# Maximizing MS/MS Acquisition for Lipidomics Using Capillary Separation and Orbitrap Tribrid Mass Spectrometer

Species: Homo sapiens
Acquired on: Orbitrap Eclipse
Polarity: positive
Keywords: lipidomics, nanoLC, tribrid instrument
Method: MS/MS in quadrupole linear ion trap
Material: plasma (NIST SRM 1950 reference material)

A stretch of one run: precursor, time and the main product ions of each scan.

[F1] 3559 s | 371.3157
strong (>30%): 286.9780 91.0060 73.0141 285.0800
medium (5-30%): 129.0530 285.8460 357.0720 111.0201 74.9850 149.1191 130.1560 169.0541 302.1871 92.0800 355.1021 271.0450 146.9460 70.9610 301.1471 100.9061 92.9930 123.0650 102.0060 112.0550 147.9661 299.0240 74.0501 286.2010

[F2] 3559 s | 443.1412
strong (>30%): 203.1281
medium (5-30%): 185.0851 139.1120 71.1001 56.9540 121.0891
weak (<5%): 239.0670 240.0910

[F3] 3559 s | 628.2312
strong (>30%): 227.0620 222.1711 239.0261 298.9531 229.1030 225.0510 241.1880 223.1010 370.9651 298.1620 300.7420 221.1760
medium (5-30%): 606.2181 628.2330 315.8200 372.1190 177.9481 513.2400 504.5220 281.0720 299.3260 300.1620 148.9411 302.9560 445.8951 166.8251 227.8861 350.1380

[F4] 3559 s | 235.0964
strong (>30%): 219.0180 57.0151 180.1380 94.9650 140.9321
medium (5-30%): 56.0280 57.9880 104.0120 179.1091 104.9821 77.0280 190.1961 218.0500 58.9631 92.9950 159.0151 219.8761 109.0760
weak (<5%): 101.1120 199.8590 86.0521 90.9021 173.9560 102.1110 119.0760

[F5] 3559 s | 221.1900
strong (>30%): 91.0080 72.9790
medium (5-30%): 95.0141
weak (<5%): 93.0170 105.0770 161.1160

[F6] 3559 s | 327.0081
strong (>30%): 239.1030 221.0470
medium (5-30%): 225.0430 98.9140 91.0090 73.0171 229.1400
weak (<5%): 154.0800 227.0551

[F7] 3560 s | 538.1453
strong (>30%): 300.9920 299.0150 300.0840 417.1721
medium (5-30%): 416.8320 283.0350 505.1411 148.9630 281.1831 167.0231 223.1450 538.1431 149.9560 344.9230 347.0010 150.9670 360.8651 239.1300 221.0211 359.0551 91.1010 225.0050
weak (<5%): 361.2040 169.0380 521.2811 241.0260 414.9481 400.8280

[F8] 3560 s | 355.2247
strong (>30%): 284.9630 72.9861 91.0890
medium (5-30%): 268.8811 269.2110
weak (<5%): 56.9051 337.2090

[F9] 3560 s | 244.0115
strong (>30%): 115.0480 69.0180 161.9830
medium (5-30%): 217.9750 169.1221 83.0110 159.9721 141.0380 131.9960 109.0800 204.0521 73.0241 85.0570 144.0181 161.1600 172.0911 123.1471 111.0520 99.0000 227.9281 101.0270 216.0130 188.0261
weak (<5%): 164.1291 163.0001 135.9820 234.0120 169.9400

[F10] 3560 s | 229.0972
strong (>30%): 99.9820 108.0611
medium (5-30%): 69.0230 55.0281 115.0880 88.0800 114.1100 150.9151 95.0751 97.1200 83.0380 123.1070 111.0381 66.9010 56.9811 147.0960 183.0450 92.9770 104.9870
weak (<5%): 211.1520 173.1250 159.1431 71.0090 169.1621 101.1090 201.1010 99.0740 145.0430

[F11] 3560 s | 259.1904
strong (>30%): 214.9110 129.1200 111.0360 54.9981 101.0690 241.0151 159.0150 185.0640
medium (5-30%): 71.0321 57.0030 138.9900 135.0761 203.0500 167.0461 105.0140 160.9780 95.0320 99.0440 189.0971 163.0190 217.0631 84.9970 168.9861 213.1260 120.9140 177.0310 157.0440 133.0090

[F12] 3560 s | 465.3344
strong (>30%): 361.9970 360.9710 343.8800
medium (5-30%): 432.1230 72.8841 90.8800 56.8970 346.0220 360.2231 299.0150 301.9690 363.2560 384.8990 111.1101 359.8700 149.9570 388.1081 342.9751 351.9490 406.1541 437.7751 132.8380 285.2050 362.6570 168.1710 435.2430 224.0171 172.1470

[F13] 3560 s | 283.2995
strong (>30%): 142.0811 88.0201
medium (5-30%): 54.9320

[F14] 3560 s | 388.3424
strong (>30%): 129.0150 111.0331 147.1060
medium (5-30%): 101.0160 71.0270 56.9500 226.8710 226.1291 355.0341 72.9821 284.9210 91.0220 240.2030 301.0930 166.9881 241.0450 150.1780 268.9850 299.0050
weak (<5%): 222.9621 224.8210 323.0730 224.2050 227.8950 301.7330 228.2380 302.3690 298.0740

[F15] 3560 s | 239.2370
strong (>30%): 221.0880 91.0270 73.0301 105.0360 88.9620
medium (5-30%): 57.0160 123.1060 163.0111 68.9791 81.0340 94.9680 133.1321 121.0411 109.0020 183.0351 71.0420 148.9380 54.9231
weak (<5%): 160.9050 97.0810 111.0851 154.9370 125.1171 165.1190 129.8950 179.1170 85.1000 65.0100

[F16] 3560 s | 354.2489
strong (>30%): 87.0291 58.9560 354.2440 103.0690 56.9420
medium (5-30%): 224.8320 71.0210 336.0660 283.1290 252.0671 84.9740 122.9800 294.0450 160.1861 117.0390 301.2480 72.9310 98.9320 266.1900 140.1601 251.1670 106.9491 199.1960 88.1120 54.9840 110.8720 175.2040 239.0110

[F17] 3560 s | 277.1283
strong (>30%): 235.2010 156.9960
medium (5-30%): 56.9911 159.0730 221.1090 183.1980 177.1631 83.0750 203.0980 122.9880 218.9971 171.0201 179.1141 105.0191 107.1481 259.0680 151.0790 161.0300 95.0501
weak (<5%): 216.9841 146.9981 71.0030 165.1060 131.0511 135.0010 54.9501 129.0400 149.1460

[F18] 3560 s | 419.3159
strong (>30%): 171.0730
medium (5-30%): 172.1160 71.0180 148.9680 149.9510 56.9731 150.9121 72.0360 100.1330 136.9321 86.1000
weak (<5%): 378.8660 174.9611 211.1440 121.0801 335.0871 143.1210 403.1530 104.9160 80.9511 272.9240 341.1470 156.9721 295.3581 181.0170 332.8100 85.1160 392.8140

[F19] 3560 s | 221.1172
strong (>30%): 91.0981 72.9761 92.0180 204.0941 74.0250
medium (5-30%): 87.0101 208.0651 161.9860
weak (<5%): 166.1220 95.0380 138.0061 140.0791 57.0751 93.0090 96.0140 180.1511 204.9370

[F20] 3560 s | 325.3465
strong (>30%): 57.0561 85.0660 68.9790 97.1121 104.9611 187.0771 163.0501
medium (5-30%): 82.9880 90.9530 233.0991 109.0500 125.1651 123.1320 86.0820 267.0061 139.1440 307.3090 95.0831 99.0050 264.8020 179.0821 209.2450 195.0480 225.0410 115.0300 212.8960 272.2630 223.1190

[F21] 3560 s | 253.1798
strong (>30%): 95.0730 161.0490 200.9681 198.2170 57.0050 196.1781 145.0750 150.9280 236.0780 132.9990 197.1461 210.1650 142.1391 121.0331 119.1050 86.9400 159.1150 80.9470
medium (5-30%): 85.0991 226.2121 92.9830 140.9490 218.2450 209.0751 99.0640 208.0311 179.2250 138.0281

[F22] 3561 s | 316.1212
strong (>30%): 56.9090 204.0431 139.1141 140.0640 148.9670 226.9710 81.0530 71.0020 90.9900 216.1100 149.8361 123.0660 203.1801 186.0360 92.1010
medium (5-30%): 122.1431 130.0001 102.1290 298.0490 99.0260 260.1200 245.1231 93.0611 57.9430 160.1160 151.0641 159.1360 281.2460

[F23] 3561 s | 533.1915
strong (>30%): 222.1190 239.0990 224.9470 221.0930 225.8851 240.0940 148.9661 300.1120 167.1010 298.9481
medium (5-30%): 90.9211 393.2890 280.9550 72.9550 528.4670 299.7480 431.8260 471.1930 295.0231 167.9460 356.0960 244.0451 370.1010 339.0360 516.0840 261.2820 97.0130 291.1390

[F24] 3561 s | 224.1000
strong (>30%): 150.0320 148.9420 100.0210
medium (5-30%): 73.0321 74.0260 91.9591 168.0301 177.9801 132.9250 156.8150 205.8960 75.0820 94.9950 54.9620 88.0850 156.0090 191.9491 97.0921 82.9750 140.0190 200.9220 222.0130 81.1000 196.0590 131.1331 163.9270 159.9450
weak (<5%): 142.1801

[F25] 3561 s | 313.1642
strong (>30%): 91.0161 225.0871 92.0141 54.9201 149.0600 81.0691 149.9760
medium (5-30%): 99.0971
weak (<5%): 56.9760 226.0480

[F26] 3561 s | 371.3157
strong (>30%): 287.0651 72.9690 91.0440 284.9410 356.9960 355.0870 128.9071 110.9840
medium (5-30%): 75.0370 168.9830 130.0311 111.9761 93.1110 187.0651 57.0050 301.0180 91.9810 131.0650 147.1140 302.7861 337.1160 70.9930 270.9570 148.9441 149.9021 173.0080 151.0791 74.0760

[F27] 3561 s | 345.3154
strong (>30%): 222.0410
medium (5-30%): 204.0140 255.2351 95.0441 109.0620 193.0561
weak (<5%): 215.1800 273.1720 328.1541 243.2360 205.1940 214.7700 85.0231 98.8911 203.1830 217.0911 327.1221 287.0160 174.9311 277.1641

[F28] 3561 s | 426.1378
strong (>30%): 203.1010
medium (5-30%): 185.1210 139.0710 71.0670 121.1020 57.0351
weak (<5%): 97.0291 157.0340 149.1151

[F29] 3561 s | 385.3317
strong (>30%): 225.0630 238.9641 221.0840
medium (5-30%): 299.0020 149.0280 295.1010 91.0220 227.0480 99.0480 73.0141 167.0320 281.0150 159.9861 243.9330

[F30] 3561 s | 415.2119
strong (>30%): 344.9311 119.0321 91.0780 73.0511
medium (5-30%): 351.3400 86.0331 398.0291
weak (<5%): 364.8680 219.8760 294.8350 188.0800 72.0521 367.7520 275.2951 210.2490 356.8030 344.1871 128.9950 358.9730 272.9150 397.0800 357.7260

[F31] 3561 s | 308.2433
strong (>30%): 101.0450 58.9720 56.9540
medium (5-30%): 121.0570 72.9720 149.0381 128.9761 115.0460 291.0150 248.9060 151.1010 288.1680 171.1521 290.1270 117.1210 156.9780 88.9060 280.1020 136.9010 215.0010 261.8960 235.9300 188.9651 173.8880 289.7820 174.9380 276.1701 122.0841

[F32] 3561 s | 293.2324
strong (>30%): 101.0200
medium (5-30%): 58.9880 148.8121 56.9421 275.0410 221.8641 123.1050 202.0510 237.1160 97.0360
weak (<5%): 225.0761 160.9550 71.1030 107.0640 102.0021 151.0311 233.0741 191.0101 137.0900 209.2650 105.0730

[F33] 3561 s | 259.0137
strong (>30%): 129.0560 215.0250 159.0361 110.9841 101.0600 135.1430 185.2400 175.0861 241.0501 57.0170 212.8920 99.0700 54.9041
medium (5-30%): 177.1180 183.0440 81.0060 71.0230 129.9931 119.0590 94.9220 166.9560 160.9410 194.9491 156.8920 146.9681 189.1290 165.1240 187.0550

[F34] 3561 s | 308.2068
strong (>30%): 101.0300 56.9270 58.9890
medium (5-30%): 120.9880 273.0550 73.0010 249.1280 89.0670 191.9241 213.0850 129.0391 173.0041 171.0280 290.9240 213.7730 97.0330 111.1090 290.0590 123.0100 126.9480 116.9371 214.1270 149.0460 280.0350 90.8840 244.1521 135.0811 182.1360

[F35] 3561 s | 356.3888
strong (>30%): 91.1270 73.0451 286.0721 57.0070 73.8891 249.0430 285.7570 160.9940 285.0360
medium (5-30%): 92.0280 85.0950 284.7360 113.8701 269.8641 70.9731 179.1080 97.0120 263.0321 253.0420 175.8940 321.1790 227.0021 170.9661 114.9221 142.9380 166.1201 269.0070 164.0170

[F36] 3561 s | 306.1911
strong (>30%): 121.0221
medium (5-30%): 98.9980 213.2081 149.0670 212.8830 58.9550 123.0410 56.9860 233.0140 112.8951 162.9720 95.1140 91.0511 100.0380 247.0970 68.9421 137.1081 261.1941 204.8571 83.1090 153.1090 111.1000 243.1251 66.9940 85.0580 97.1181 289.0310 80.9820

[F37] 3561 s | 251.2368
strong (>30%): 58.9481
medium (5-30%): 148.9400 98.9130 57.0051 233.0840 120.1290 95.0080 153.1040 117.0820
weak (<5%): 135.0830 163.1450

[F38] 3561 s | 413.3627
strong (>30%): 301.1580 129.0610 100.9681 212.9631
medium (5-30%): 146.8420 111.0461 70.9850 189.1411 203.0140 395.4030 223.0900 227.0260 153.1481 283.3451 91.0570 113.9681 85.0450 114.9481 86.8921 317.2630 332.7090 70.0060 315.0861 138.0901 206.8550 377.0171 243.2080 314.0550

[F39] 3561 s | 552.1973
strong (>30%): 238.9960 221.0201 241.0770 371.1591 223.0800 227.0370 297.1060 225.0670
medium (5-30%): 240.0401 149.0090 299.0641 295.1290 301.0360 222.0710 369.1750 225.9810 166.9420 357.0301 355.0271 73.0291 369.9731 169.1470 295.9781 283.0670 299.9611 150.0460 429.0530 314.9650

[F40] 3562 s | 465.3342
strong (>30%): 362.9231 362.1510 345.0110 432.9370 395.2111 178.9520 202.2040 360.9190 224.8280 393.1091 227.0580 343.2551 448.2310 337.0070 374.0920 203.2031
medium (5-30%): 364.0910 283.1730 389.1160 102.0120 356.8110 135.0070 344.1410 281.2440 169.0140 67.0901 238.8880 196.0520

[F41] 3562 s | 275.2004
strong (>30%): 257.0240 229.1430 56.8900 135.1211 109.1151 94.9790 120.9780 105.0540 175.1140 119.0470 197.0761 92.9871 177.1561 70.9810 88.9691 201.1110
medium (5-30%): 172.9031 221.1311 87.0360 162.9981 247.2230 123.0760 187.1430 79.0700 107.0550 80.9580 217.1100 115.1131

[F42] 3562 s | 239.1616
strong (>30%): 222.0240 91.0331 73.0470 56.9390 105.0270 91.9360
medium (5-30%): 158.0540 85.9261 102.9730 111.1361 197.8481 89.0421 106.9491 212.0250 181.2150 133.9481 74.0070 81.0090 184.0021 95.0240 109.0011 82.9330 142.1611 54.9260 149.1420 182.9550 223.9371 152.0550

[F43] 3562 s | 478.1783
strong (>30%): 371.1511 300.8810 225.0961 240.9730 239.0380 297.0881 221.0880 148.9950 223.0251 299.0861 226.9901 167.0251 240.1000
medium (5-30%): 296.0550 295.2310 91.0481 222.0310 354.9901 369.2060 299.8560 150.9270 314.9980 356.9170 282.9590 226.1310 168.0100 369.9930 149.9540

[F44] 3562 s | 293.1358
strong (>30%): 101.0201
medium (5-30%): 148.9760 58.9360 57.0081 122.9910 275.2020 108.9550 235.2940 222.0000 201.1731 236.9870
weak (<5%): 96.9240 163.0420 111.0270 201.9881 265.2241 71.0800 68.9921 219.0170 82.9530 167.0411 107.1091 151.0931 159.1810 192.9530

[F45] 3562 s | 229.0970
strong (>30%): 101.0431 109.0790 100.1401 202.0180 184.0340 69.9771 108.0500 211.9820 69.0411 142.0850 114.1531
medium (5-30%): 173.8871 195.1320 88.9371 54.9060 155.9951 80.9321 213.2221 134.9140 151.8591 116.0250 148.9101 88.0590 113.1060 107.0500 154.9420 186.1461 86.0370

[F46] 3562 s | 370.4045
strong (>30%): 300.0360 166.9801 149.0110 168.0670 150.0250
medium (5-30%): 299.0600 281.9940 328.1310 327.1310 280.9700 90.9881 72.9800
weak (<5%): 298.3200 57.0110 283.9971 225.1431 297.9691 70.9950

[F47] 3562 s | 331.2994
strong (>30%): 99.0041
medium (5-30%): 91.0301 270.9231 80.9610 148.9500 162.9721 177.1390 91.9520
weak (<5%): 116.9760 87.1030 149.9510 161.1391 71.0220 228.8910 243.2411 56.9590 275.1800 101.0430 108.0851 174.8320 83.0040 147.0900 133.0511 232.0881 85.0160 170.9130 314.1150 294.9810

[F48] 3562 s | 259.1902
strong (>30%): 113.1100
medium (5-30%): 54.9001 95.0860 215.1951 109.0001 104.9611 81.0841 85.0040 146.9321 183.0250
weak (<5%): 70.9660 90.9880 161.0441 140.9361 216.1930 111.1271 218.0140 242.2541 159.8210 129.1571 82.9390 68.9370 99.8910 141.9141 137.0641 99.0480 93.1250 188.1440

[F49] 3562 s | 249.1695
strong (>30%): 193.1240 161.0371 118.1460 57.0231 59.0010
medium (5-30%): 231.1220 136.9740 160.1540 133.0840 189.0850 95.0420 149.1300 97.0490 86.0121 147.1031 107.1330 120.9970 145.1091 203.0300 109.0691 151.1520 119.0111 85.0750 176.0961 104.8640 83.1190 80.9220 123.0650

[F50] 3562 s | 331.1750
strong (>30%): 98.9570
medium (5-30%): 91.0110 108.0620 228.9431 72.9910 214.9981 271.0470 91.9031
weak (<5%): 81.0040 201.0761 313.0450 177.0800 275.2631 175.1150 148.9570 253.1570 189.1130 117.1201

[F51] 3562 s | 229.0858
strong (>30%): 100.0270
medium (5-30%): 108.0290 69.0011 114.1281 115.1230 54.9650 88.0810 95.0540 109.1261 150.9010 83.0540
weak (<5%): 56.9830 97.0480 70.9270
